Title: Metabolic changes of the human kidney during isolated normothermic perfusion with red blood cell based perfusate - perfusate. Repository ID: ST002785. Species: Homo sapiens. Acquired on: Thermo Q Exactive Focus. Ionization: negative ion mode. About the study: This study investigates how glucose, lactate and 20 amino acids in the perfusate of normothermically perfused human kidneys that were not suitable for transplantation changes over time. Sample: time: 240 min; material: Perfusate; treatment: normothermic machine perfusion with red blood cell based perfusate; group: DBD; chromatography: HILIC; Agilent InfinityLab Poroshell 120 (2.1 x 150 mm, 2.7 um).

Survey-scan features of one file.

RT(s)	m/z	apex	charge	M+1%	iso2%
24	294.831	2.1e6	-	-	-
30	94.980	1.5e6	-	-	-
42	166.054	4.3e5	-	-	-
45	195.906	3.7e5	-	-	-
49	82.030	2.1e6	-	-	-
62	239.067	1.6e6	1	9	1
66	230.997	3.2e5	1	7	3
66	279.163	3.2e5	1	15	3
66	265.148	2.3e6	1	11	3
68	325.184	8.9e5	1	18	4
68	339.199	4.3e5	1	20	5
69	311.168	7.0e5	1	17	5
77	121.031	3.1e5	-	-	-
77	313.078	5.5e6	1	22	13
77	160.935	9.6e5	-	-	-
79	241.101	1.5e7	1	12	4
79	112.985	5.6e5	-	-	-
79	239.060	1.1e7	-	-	-
79	207.102	3.1e6	1	12	1
79	396.348	2.2e6	1	25	3
79	240.059	1.4e6	1	10	-
79	163.113	3.2e5	1	11	-
79	205.087	5.2e5	1	13	-
80	255.117	1.8e6	1	12	4
80	117.004	4.8e5	-	-	-
80	192.066	7.3e5	1	10	-
80	285.207	3.1e5	1	19	-
82	225.124	1.7e6	1	11	-
82	239.129	4.2e5	1	14	-
83	224.062	5.3e5	2	21	-
83	158.061	2.7e6	1	9	-
85	225.062	2.0e6	1	3	6
85	309.279	6.1e5	-	-	-
85	327.232	5.6e5	1	21	-
85	171.139	4.5e6	1	10	-
85	303.232	2.1e6	1	18	2
85	305.248	4.1e5	1	26	-
86	241.039	5.4e5	-	-	-
87	257.096	9.0e5	1	12	-
87	281.248	3.4e7	1	20	-
87	194.906	2.4e6	-	-	-
87	207.102	1.2e6	1	12	-
87	109.041	5.9e5	1	5	-
88	279.233	7.9e6	1	18	-
88	115.007	1.4e6	-	-	-
88	371.066	4.8e5	1	26	-
88	286.202	4.3e5	1	19	-
88	318.228	4.1e5	1	18	-
88	123.056	3.4e5	-	-	-
88	377.236	3.3e5	1	20	-
88	379.252	3.0e5	1	18	-
88	166.040	6.7e5	-	-	-
88	138.013	5.6e5	-	-	-
88	255.232	4.9e7	1	18	1
88	283.264	2.7e7	1	20	2
88	165.041	7.5e6	1	4	6
88	223.028	3.3e6	-	-	-
88	297.047	1.1e6	-	-	-
88	149.072	8.2e5	1	9	-
88	163.087	8.0e5	-	-	-
88	269.248	7.7e5	1	16	-
88	277.217	5.1e5	1	23	-
88	351.220	4.8e5	1	15	-
88	225.025	3.1e5	-	-	-
89	121.029	1.6e6	1	8	-
89	299.026	1.3e6	-	-	-
89	241.217	1.0e6	1	14	-
89	243.899	1.0e6	-	-	-
89	373.045	6.5e5	1	30	16
89	315.254	5.5e5	1	24	41
89	149.009	5.0e5	-	-	-
89	224.027	3.6e5	-	-	-
89	245.894	3.6e5	-	-	-
89	349.074	3.3e5	-	-	-
89	447.064	3.2e5	1	44	-
89	227.201	3.3e6	1	13	-
89	252.358	3.3e6	-	-	-
89	277.144	2.8e6	1	14	-
89	350.358	6.6e5	1	18	-
89	313.385	6.6e5	-	-	-
89	510.610	3.2e5	1	35	-
89	251.352	3.2e5	-	-	-
89	254.371	1.0e8	1	15	1
89	253.365	2.4e7	-	-	-
89	314.392	3.0e6	1	17	15
89	225.007	8.8e5	-	-	-
89	300.376	5.8e5	1	16	-
89	297.243	5.8e5	1	22	-
89	509.749	5.1e5	1	25	-
89	327.253	5.0e5	1	20	-
89	213.186	3.9e5	-	-	-
89	336.373	3.6e5	-	-	-
89	185.154	3.4e5	1	15	-
90	157.123	4.3e6	1	9	-
90	293.175	3.7e6	1	15	-
90	199.170	3.6e6	1	12	-
90	286.078	1.9e6	-	-	-
90	353.160	5.2e5	1	30	20
90	356.170	4.2e5	1	31	-
90	151.051	3.5e5	-	-	-
90	171.102	3.4e5	-	-	-
90	129.056	4.6e6	1	6	-
91	346.099	4.4e6	1	12	7
92	166.054	1.1e6	-	-	-
92	166.983	2.9e5	-	-	-
93	172.040	1.3e7	1	11	-
93	108.996	3.4e5	-	-	-
94	144.045	2.2e6	1	9	-
94	234.976	3.1e5	-	-	-
94	84.009	4.6e5	-	-	-
95	142.020	3.5e5	-	-	-
97	115.040	1.2e6	1	5	-
97	235.036	7.6e5	-	-	-
98	353.160	5.4e5	1	28	12
99	242.176	3.7e5	1	14	-
99	178.815	3.6e5	-	-	-
99	133.050	3.1e5	-	-	-
99	141.017	8.0e6	-	-	-
99	89.024	5.5e5	-	-	-
100	120.038	5.5e5	-	-	-
103	243.899	1.8e6	-	-	-
103	245.894	6.7e5	1	4	12
104	146.966	2.3e6	-	-	-
104	216.880	6.6e5	-	-	-
104	218.876	4.0e5	-	-	-
105	189.861	7.3e5	-	-	-
105	132.868	7.0e5	-	-	-
105	191.858	5.9e5	-	-	-
106	134.865	4.7e5	-	-	-
111	134.895	2.0e7	-	-	-
111	136.892	5.6e6	-	-	-
111	135.894	2.0e6	-	-	-
111	137.892	5.1e5	1	5	-
111	132.900	1.1e6	-	-	-
113	119.947	5.4e5	-	-	-
114	182.093	6.8e5	-	-	-
115	115.921	3.2e6	1	12	-
115	130.944	2.3e6	1	1	2
115	132.923	4.8e5	-	-	-
116	155.002	4.6e6	1	2	3
117	116.928	1.4e7	-	-	-
117	121.031	3.7e5	-	-	-
117	94.980	6.0e5	-	-	-
117	117.928	1.7e6	-	-	-
117	165.019	1.3e6	-	-	-
118	114.934	6.6e5	-	-	-
118	87.009	2.0e6	-	-	-
119	311.168	4.4e5	1	21	-
119	325.184	4.3e5	1	20	-
119	281.248	7.4e6	1	19	-
119	317.225	6.2e5	1	20	32
119	377.236	3.0e5	1	18	-
120	283.264	1.8e7	1	20	2
120	279.233	1.3e6	1	20	-
120	319.240	1.2e6	1	18	29
120	130.957	1.2e6	-	-	-
120	90.019	9.4e5	-	-	-
120	80.917	8.8e5	-	-	-
120	379.252	6.5e5	1	22	-
120	88.012	3.8e5	-	-	-
120	255.233	3.1e7	1	17	1
120	253.217	1.5e6	1	16	-
120	351.220	1.1e6	1	16	-
120	78.919	7.8e5	-	-	-
120	269.248	6.7e5	1	18	-
120	140.986	6.2e5	-	-	-
120	118.927	4.3e5	-	-	-
121	322.055	3.9e6	1	8	37
121	241.217	1.2e6	1	14	-
121	291.209	1.1e6	1	16	29
121	151.051	9.4e5	1	7	-
121	201.063	7.1e5	1	6	-
121	350.358	5.0e5	1	14	-
121	132.954	4.6e5	-	-	-
121	315.254	3.3e5	1	32	103
121	229.058	3.0e5	-	-	-
121	254.371	1.6e7	1	14	1
121	253.365	3.7e6	-	-	-
121	227.201	2.0e6	1	14	-
121	252.359	4.7e5	-	-	-
121	314.392	4.6e5	1	21	45
121	290.348	3.2e5	1	14	37
121	92.928	2.0e6	-	-	-
121	94.925	1.4e6	-	-	-
121	96.970	1.3e6	-	-	-
121	380.013	3.3e5	1	11	69
122	199.170	1.2e6	1	11	-
122	98.967	4.8e5	-	-	-
122	116.004	3.2e5	-	-	-
122	277.144	3.8e5	1	17	-
122	171.139	1.2e6	1	11	-
123	157.123	5.7e6	1	10	-
123	143.108	3.2e6	1	8	-
123	129.056	7.6e6	1	6	-
123	187.051	1.5e6	1	10	-
123	293.176	6.1e5	1	19	-
125	144.045	3.5e6	1	9	-
126	194.906	2.1e6	-	-	-
127	129.092	7.3e5	1	7	-
128	195.906	3.2e5	-	-	-
131	134.865	4.7e5	-	-	-
132	180.859	3.9e5	-	-	-
136	135.031	5.5e6	1	4	-
138	115.076	7.1e5	-	-	-
156	353.160	7.0e5	1	29	12
170	239.055	3.6e5	-	-	-
174	90.019	8.5e5	-	-	-
175	88.012	3.0e5	-	-	-
189	151.026	1.5e7	1	5	-
189	171.008	2.6e6	-	-	-
189	187.003	4.1e5	-	-	-
192	135.031	1.1e7	1	5	-
192	171.008	2.8e6	1	6	35
192	158.939	8.5e5	-	-	-
201	193.979	1.4e6	-	-	-
201	72.943	1.5e6	-	-	-
201	87.972	1.1e6	-	-	-
201	125.946	6.1e5	-	-	-
201	108.920	3.4e5	-	-	-
201	106.923	3.1e5	-	-	-
202	171.008	2.5e6	-	-	-
202	173.005	8.3e5	-	-	-
205	89.970	8.1e5	-	-	-
205	198.954	3.9e5	-	-	-
205	195.976	1.8e6	-	-	-
206	197.973	9.0e5	-	-	-
206	123.949	5.7e5	-	-	-
206	330.918	3.8e5	1	23	-
206	142.973	3.2e6	-	-	-
206	140.976	3.1e6	-	-	-
206	70.946	1.8e6	-	-	-
206	144.970	1.1e6	-	-	-
212	208.934	4.5e5	-	-	-
215	252.941	4.2e5	-	-	-
218	163.840	3.4e5	-	-	-
219	164.839	1.0e6	-	-	-
219	162.842	9.2e5	-	-	-
219	166.835	4.5e5	-	-	-
219	165.837	3.4e5	-	-	-
219	220.971	5.7e5	-	-	-
220	148.028	3.6e6	1	4	35
222	174.964	6.1e5	1	10	32
222	159.939	5.6e5	-	-	-
222	238.912	4.8e5	-	-	-
224	160.935	2.2e6	-	-	-
226	117.056	3.0e5	-	-	-
239	135.971	3.9e5	-	-	-
241	112.051	5.8e6	1	4	-
242	146.046	3.8e5	-	-	-
245	134.895	1.6e7	-	-	-
245	136.892	4.5e6	-	-	-
245	135.895	1.6e6	-	-	-
245	137.892	4.0e5	-	-	-
247	132.900	8.8e5	-	-	-
250	119.947	4.9e5	-	-	-
270	133.077	4.3e5	-	-	-
272	146.966	2.4e6	-	-	-
280	91.031	5.1e5	-	-	-
285	91.031	7.8e5	-	-	-
295	91.031	1.1e6	-	-	-
306	91.031	1.7e6	-	-	-
306	216.880	3.5e5	-	-	-
308	91.031	1.9e6	-	-	-
310	91.031	2.4e6	-	-	-
312	91.031	2.9e6	-	-	-
331	190.058	3.7e5	-	-	-
331	182.066	8.7e5	-	-	-
331	192.065	4.5e5	-	-	-
333	174.037	3.1e5	-	-	-
333	204.048	4.9e5	-	-	-
333	181.063	2.9e5	-	-	-
334	186.045	9.0e5	-	-	-
335	89.024	4.0e7	-	-	-
335	92.034	3.1e7	1	0	-
335	90.028	1.2e7	-	-	-
335	91.031	9.7e6	-	-	-
335	179.056	5.1e5	-	-	-
336	191.055	1.7e6	-	-	-
336	171.027	4.3e5	-	-	-
336	201.038	3.2e5	-	-	-
337	188.045	2.2e6	-	-	-
337	147.093	1.1e6	-	-	-
337	161.913	3.5e5	-	-	-
337	180.059	3.0e5	-	-	-
339	190.052	5.9e6	-	-	-
339	187.042	3.8e6	-	-	-
339	189.048	2.1e6	-	-	-
339	193.062	1.9e6	-	-	-
339	189.055	1.4e6	-	-	-
339	192.059	1.2e6	-	-	-
339	187.048	5.0e5	-	-	-
339	188.052	4.9e5	-	-	-
343	158.072	9.5e5	-	-	-
374	91.031	3.8e6	-	-	-
390	91.031	2.8e6	-	-	-
401	91.031	2.1e6	-	-	-
413	91.031	1.7e6	-	-	-
413	103.040	7.4e5	-	-	-
419	245.894	4.8e5	-	-	-
420	243.899	1.3e6	-	-	-
431	91.031	1.1e6	-	-	-
453	91.031	6.5e5	-	-	-
455	115.007	8.4e5	-	-	-
463	91.031	4.7e5	-	-	-
466	91.031	4.9e5	-	-	-
473	222.076	9.0e5	1	7	32
473	91.031	5.6e5	-	-	-
477	248.072	3.3e5	-	-	-
477	246.121	4.2e5	-	-	-
478	91.031	6.1e5	-	-	-
479	249.095	1.1e6	-	-	-
480	91.031	6.4e5	-	-	-
486	91.031	7.0e5	-	-	-
496	146.046	1.6e6	1	7	3
498	128.035	1.5e6	1	12	10
500	241.093	4.5e5	-	-	-
500	217.048	2.0e6	1	5	32
501	244.067	2.1e6	-	-	-
501	181.071	4.7e6	1	7	1
502	91.031	5.4e5	-	-	-
503	171.066	7.0e5	-	-	-
504	185.056	4.6e5	-	-	-
504	164.071	5.1e6	1	10	-
509	103.004	3.5e5	-	-	-
515	186.103	1.5e6	-	-	-
518	130.087	1.1e7	1	7	-
518	186.103	1.4e6	-	-	-
518	187.072	3.2e5	1	8	5
521	247.050	3.2e5	1	9	-
527	134.865	1.0e6	-	-	-
527	132.868	1.2e6	-	-	-
528	115.007	6.7e5	-	-	-
531	123.021	4.4e5	-	-	-
532	204.086	5.0e5	1	4	-
535	203.082	4.3e6	-	-	-
535	146.046	4.2e5	1	8	-
540	128.035	4.1e5	1	14	-
540	176.093	9.0e5	1	7	-
544	148.044	3.6e6	1	8	4
568	180.066	1.3e7	1	10	-
568	265.044	5.0e5	1	10	-
570	116.072	4.5e6	-	-	-
570	262.069	3.0e5	1	13	-
570	467.152	3.0e5	1	22	8
571	229.119	3.2e5	1	12	-
573	124.007	6.1e5	-	-	-
581	127.001	7.0e5	-	-	-
581	114.056	1.6e6	-	-	-
587	128.035	4.2e5	-	-	-
591	231.023	3.7e5	-	-	-
593	172.958	3.9e5	-	-	-
596	156.991	4.6e5	1	5	-
596	141.017	1.4e7	1	5	1
604	234.976	3.6e5	-	-	-
608	179.056	3.5e5	-	-	-
608	123.021	1.1e6	1	3	-
609	239.077	3.8e5	-	-	-
618	90.047	3.1e5	-	-	-
618	247.990	3.3e5	-	-	-
623	133.050	4.7e5	-	-	-
625	146.046	2.5e6	-	-	-
625	115.921	4.4e5	-	-	-
625	135.030	3.6e5	-	-	-
625	88.040	5.2e6	-	-	-
625	91.050	3.6e6	-	-	-
625	89.044	1.3e6	-	-	-
625	90.047	1.1e6	-	-	-
625	121.029	6.5e5	1	7	-
625	166.022	3.6e5	-	-	-
627	165.019	3.9e6	-	-	-
627	173.009	3.1e6	-	-	-
627	159.077	7.9e5	-	-	-
627	203.028	8.2e5	-	-	-
627	259.091	3.8e5	1	9	-
628	129.019	9.3e5	-	-	-
628	118.051	6.6e6	1	5	1
628	193.035	5.5e5	1	17	-
637	130.062	1.2e6	1	6	-
642	187.108	3.3e5	-	-	-
643	187.097	5.1e5	1	9	-
644	147.068	6.8e5	-	-	-
644	106.042	4.5e5	-	-	-
646	147.068	8.6e5	-	-	-
647	147.021	4.7e5	-	-	-
647	128.035	3.3e5	-	-	-
647	148.072	4.7e5	-	-	-
647	146.017	3.6e5	-	-	-
648	145.062	9.0e6	1	14	12
648	131.046	2.5e6	-	-	-
648	106.042	7.0e5	-	-	-
649	127.051	3.3e5	-	-	-
649	139.016	3.1e5	-	-	-
650	104.035	5.0e6	-	-	-
650	106.042	7.1e5	-	-	-
650	107.045	4.8e5	-	-	-
650	105.038	1.5e6	-	-	-
650	103.004	3.4e5	-	-	-
650	240.000	3.1e5	1	7	7
650	195.051	1.2e6	1	6	-
650	194.915	3.9e5	-	-	-
